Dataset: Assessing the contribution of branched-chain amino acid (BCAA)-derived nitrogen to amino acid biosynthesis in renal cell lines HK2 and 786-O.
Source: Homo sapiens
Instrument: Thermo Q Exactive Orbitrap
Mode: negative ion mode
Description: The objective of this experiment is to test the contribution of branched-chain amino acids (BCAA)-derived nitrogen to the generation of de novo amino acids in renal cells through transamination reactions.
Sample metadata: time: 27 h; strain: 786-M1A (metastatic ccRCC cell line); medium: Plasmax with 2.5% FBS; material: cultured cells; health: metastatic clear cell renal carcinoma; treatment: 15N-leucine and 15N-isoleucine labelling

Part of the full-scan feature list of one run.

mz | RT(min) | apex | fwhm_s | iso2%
308.882 | 16.84 | 5.7e4 | 69 | -
172.969 | 16.86 | 8.0e4 | 139 | -
146.965 | 16.88 | 6.8e5 | 123 | -
137.035 | 16.90 | 5.6e4 | 211 | -
118.009 | 16.93 | 8.3e4 | 110 | -
107.934 | 16.95 | 3.6e5 | 31 | -
94.993 | 16.97 | 7.9e5 | 15 | -
76.970 | 16.97 | 1.9e5 | 9 | -
255.900 | 16.97 | 6.1e4 | 67 | -
157.123 | 16.99 | 9.2e5 | 21 | -
98.024 | 16.99 | 2.4e5 | 14 | -
78.919 | 16.99 | 1.9e5 | 30 | -
78.959 | 17.01 | 1.6e5 | 24 | -
80.012 | 17.03 | 2.5e5 | 384 | -
134.961 | 17.05 | 2.3e5 | 49 | -
414.846 | 17.05 | 4.9e4 | 49 | -
116.959 | 17.07 | 1.4e5 | 107 | -
94.993 | 17.12 | 8.6e5 | 20 | -
122.967 | 17.12 | 3.3e5 | 40 | -
129.092 | 17.14 | 5.0e5 | 21 | -
115.003 | 17.14 | 1.0e5 | 31 | -
157.123 | 17.16 | 9.3e5 | 74 | -
115.040 | 17.18 | 2.3e5 | 126 | -
76.970 | 17.18 | 1.9e5 | 20 | -
341.868 | 17.20 | 6.1e4 | 35 | -
447.832 | 17.20 | 6.0e4 | 6 | -
123.902 | 17.22 | 5.8e5 | 71 | -
120.972 | 17.22 | 1.8e5 | 98 | -
361.864 | 17.22 | 7.4e4 | 23 | -
520.810 | 17.22 | 5.3e4 | 5 | -
169.098 | 17.25 | 1.3e5 | 236 | -
160.949 | 17.25 | 8.4e4 | 12 | -
712.743 | 17.25 | 4.9e4 | 6 | -
138.019 | 17.27 | 5.1e5 | 123 | -
167.851 | 17.27 | 3.4e5 | 144 | -
125.900 | 17.27 | 1.9e5 | 31 | -
171.847 | 17.27 | 1.5e5 | 134 | -
659.759 | 17.27 | 5.4e4 | 6 | -
139.975 | 17.27 | 5.1e4 | 48 | -
662.769 | 17.27 | 5.0e4 | 8 | -
84.009 | 17.29 | 5.8e5 | 18 | -
129.092 | 17.29 | 5.5e5 | 51 | -
169.849 | 17.29 | 5.1e5 | 133 | -
101.981 | 17.29 | 2.7e5 | 35 | -
145.123 | 17.29 | 1.7e5 | 78 | -
200.932 | 17.29 | 8.8e4 | 15 | -
180.951 | 17.29 | 8.3e4 | 13 | -
715.751 | 17.29 | 7.0e4 | 6 | -
90.972 | 17.29 | 6.9e4 | 5 | -
130.963 | 17.29 | 6.9e4 | 9 | -
160.935 | 17.29 | 5.5e4 | 8 | -
107.934 | 17.31 | 4.2e5 | 13 | -
140.965 | 17.31 | 2.0e5 | 20 | -
576.800 | 17.31 | 7.6e4 | 8 | -
178.933 | 17.31 | 6.9e4 | 8 | -
160.849 | 17.31 | 6.9e4 | 30 | -
105.936 | 17.33 | 8.8e5 | 50 | -
180.957 | 17.33 | 2.0e5 | 9 | -
134.985 | 17.33 | 1.5e5 | 10 | -
149.097 | 17.33 | 1.3e5 | 269 | -
84.990 | 17.35 | 4.5e5 | 6 | -
200.957 | 17.35 | 2.5e5 | 14 | -
246.929 | 17.35 | 2.0e5 | 38 | -
370.872 | 17.37 | 3.4e5 | 14 | -
118.951 | 17.37 | 2.4e5 | 11 | -
306.896 | 17.37 | 1.9e5 | 11 | -
205.935 | 17.37 | 1.3e5 | 10 | -
306.921 | 17.37 | 1.2e5 | 9 | -
394.850 | 17.39 | 9.2e5 | 20 | -
162.951 | 17.39 | 4.9e5 | 18 | -
224.915 | 17.39 | 4.9e5 | 28 | -
266.928 | 17.39 | 2.4e5 | 15 | -
122.962 | 17.39 | 2.3e5 | 11 | -
352.893 | 17.39 | 1.7e5 | 15 | -
629.782 | 17.39 | 1.6e5 | 9 | -
264.907 | 17.41 | 4.2e5 | 21 | -
196.935 | 17.41 | 4.1e5 | 13 | -
500.814 | 17.41 | 3.6e5 | 9 | -
436.843 | 17.41 | 3.6e5 | 10 | -
180.960 | 17.41 | 2.3e5 | 18 | -
288.886 | 17.41 | 2.1e5 | 25 | -
122.954 | 17.41 | 8.4e4 | 7 | -
434.842 | 17.43 | 6.1e5 | 21 | -
145.978 | 17.43 | 5.5e5 | 22 | -
100.982 | 17.43 | 3.9e5 | 9 | -
228.897 | 17.43 | 3.8e5 | 15 | -
556.805 | 17.43 | 3.6e5 | 11 | -
253.926 | 17.43 | 2.8e5 | 18 | -
438.864 | 17.43 | 2.0e5 | 10 | -
257.922 | 17.43 | 1.7e5 | 6 | -
162.975 | 17.43 | 1.1e5 | 16 | -
117.055 | 17.43 | 7.5e4 | 234 | -
311.891 | 17.46 | 6.8e5 | 18 | -
303.908 | 17.46 | 6.6e5 | 15 | -
162.980 | 17.46 | 4.5e5 | 11 | -
330.880 | 17.46 | 4.1e5 | 12 | -
187.955 | 17.46 | 4.1e5 | 14 | -
100.995 | 17.46 | 2.8e5 | 7 | -
124.983 | 17.46 | 2.6e5 | 10 | -
340.908 | 17.46 | 2.3e5 | 7 | -
286.890 | 17.46 | 1.3e5 | 12 | -
188.924 | 17.46 | 1.1e5 | 9 | -
397.859 | 17.48 | 9.0e5 | 19 | -
417.855 | 17.48 | 7.8e5 | 14 | -
643.795 | 17.48 | 7.0e5 | 9 | -
450.841 | 17.48 | 6.8e5 | 11 | -
522.862 | 17.48 | 4.4e5 | 15 | -
180.970 | 17.48 | 3.8e5 | 5 | -
128.980 | 17.48 | 3.7e5 | 14 | -
293.919 | 17.48 | 3.7e5 | 15 | -
588.834 | 17.48 | 3.5e5 | 10 | -
495.840 | 17.48 | 3.3e5 | 10 | -
100.219 | 17.48 | 2.8e5 | 13 | -
652.814 | 17.48 | 2.7e5 | 11 | -
323.882 | 17.48 | 1.4e5 | 10 | -
91.996 | 17.48 | 1.1e5 | 19 | -
213.970 | 17.48 | 9.1e4 | 12 | -
250.939 | 17.50 | 9.2e5 | 22 | -
295.404 | 17.50 | 9.2e5 | 14 | -
462.867 | 17.50 | 7.6e5 | 11 | -
431.867 | 17.50 | 7.0e5 | 6 | -
489.852 | 17.50 | 7.0e5 | 16 | -
707.769 | 17.50 | 6.3e5 | 10 | -
621.813 | 17.50 | 5.3e5 | 10 | -
663.804 | 17.50 | 4.6e5 | 9 | -
381.879 | 17.50 | 4.1e5 | 10 | -
739.257 | 17.50 | 4.1e5 | 6 | -
470.836 | 17.50 | 3.2e5 | 6 | -
473.858 | 17.50 | 3.1e5 | 10 | -
690.273 | 17.50 | 3.0e5 | 9 | -
134.973 | 17.50 | 2.6e5 | 10 | -
142.982 | 17.50 | 2.2e5 | 14 | -
526.844 | 17.50 | 1.8e5 | 6 | -
83.726 | 17.50 | 1.5e5 | 16 | -
637.291 | 17.50 | 1.5e5 | 6 | -
372.893 | 17.50 | 1.2e5 | 10 | -
169.968 | 17.50 | 1.1e5 | 20 | -
719.262 | 17.52 | 6.7e5 | 9 | -
388.886 | 17.52 | 5.6e5 | 10 | -
633.293 | 17.52 | 5.5e5 | 9 | -
674.794 | 17.52 | 5.3e5 | 9 | -
82.973 | 17.52 | 4.5e5 | 12 | -
555.823 | 17.52 | 4.0e5 | 16 | -
574.819 | 17.52 | 3.8e5 | 9 | -
183.983 | 17.52 | 3.6e5 | 15 | -
683.437 | 17.52 | 3.4e5 | 7 | -
146.979 | 17.52 | 3.4e5 | 20 | -
732.089 | 17.52 | 2.9e5 | 7 | -
141.981 | 17.52 | 2.8e5 | 5 | -
694.802 | 17.52 | 2.5e5 | 5 | -
682.765 | 17.52 | 1.6e5 | 19 | -
666.279 | 17.54 | 9.1e5 | 11 | -
100.001 | 17.54 | 8.8e5 | 19 | -
560.315 | 17.54 | 8.2e5 | 10 | -
334.874 | 17.54 | 7.8e5 | 16 | -
696.777 | 17.54 | 7.6e5 | 11 | -
400.845 | 17.54 | 6.2e5 | 11 | -
294.889 | 17.54 | 6.1e5 | 10 | -
537.831 | 17.54 | 5.7e5 | 8 | -
686.275 | 17.54 | 5.0e5 | 10 | -
508.848 | 17.54 | 3.4e5 | 14 | -
199.955 | 17.54 | 2.1e5 | 16 | -
354.924 | 17.54 | 1.6e5 | 14 | -
228.909 | 17.54 | 1.5e5 | 18 | -
323.904 | 17.54 | 1.5e5 | 8 | -
357.906 | 17.54 | 1.4e5 | 10 | -
420.863 | 17.54 | 1.3e5 | 11 | -
162.952 | 17.56 | 9.1e5 | 23 | -
408.882 | 17.56 | 7.1e5 | 11 | -
99.006 | 17.56 | 5.7e5 | 16 | -
314.918 | 17.56 | 5.2e5 | 19 | -
228.916 | 17.56 | 4.8e5 | 18 | -
359.891 | 17.56 | 4.4e5 | 9 | -
383.888 | 17.56 | 4.3e5 | 13 | -
355.901 | 17.56 | 4.0e5 | 11 | -
124.971 | 17.56 | 3.3e5 | 23 | -
180.926 | 17.56 | 2.7e5 | 12 | -
244.963 | 17.56 | 2.6e5 | 10 | -
651.781 | 17.56 | 1.4e5 | 11 | -
576.800 | 17.56 | 1.3e5 | 10 | -
150.962 | 17.58 | 8.9e5 | 22 | -
162.967 | 17.58 | 8.7e5 | 24 | -
101.989 | 17.58 | 7.5e5 | 29 | -
726.746 | 17.58 | 7.5e5 | 10 | -
228.940 | 17.58 | 6.1e5 | 23 | -
162.938 | 17.58 | 6.1e5 | 19 | -
164.977 | 17.58 | 5.9e5 | 19 | -
609.790 | 17.58 | 5.6e5 | 9 | -
746.742 | 17.58 | 5.2e5 | 5 | -
228.894 | 17.58 | 4.7e5 | 18 | -
142.996 | 17.58 | 4.4e5 | 8 | -
715.753 | 17.58 | 4.3e5 | 14 | -
534.814 | 17.58 | 4.1e5 | 5 | -
334.912 | 17.58 | 3.9e5 | 6 | -
228.965 | 17.58 | 3.8e5 | 20 | -
165.973 | 17.58 | 3.3e5 | 16 | -
100.974 | 17.58 | 3.3e5 | 11 | -
271.937 | 17.58 | 3.2e5 | 11 | -
580.310 | 17.58 | 3.0e5 | 11 | -
290.932 | 17.58 | 2.8e5 | 15 | -
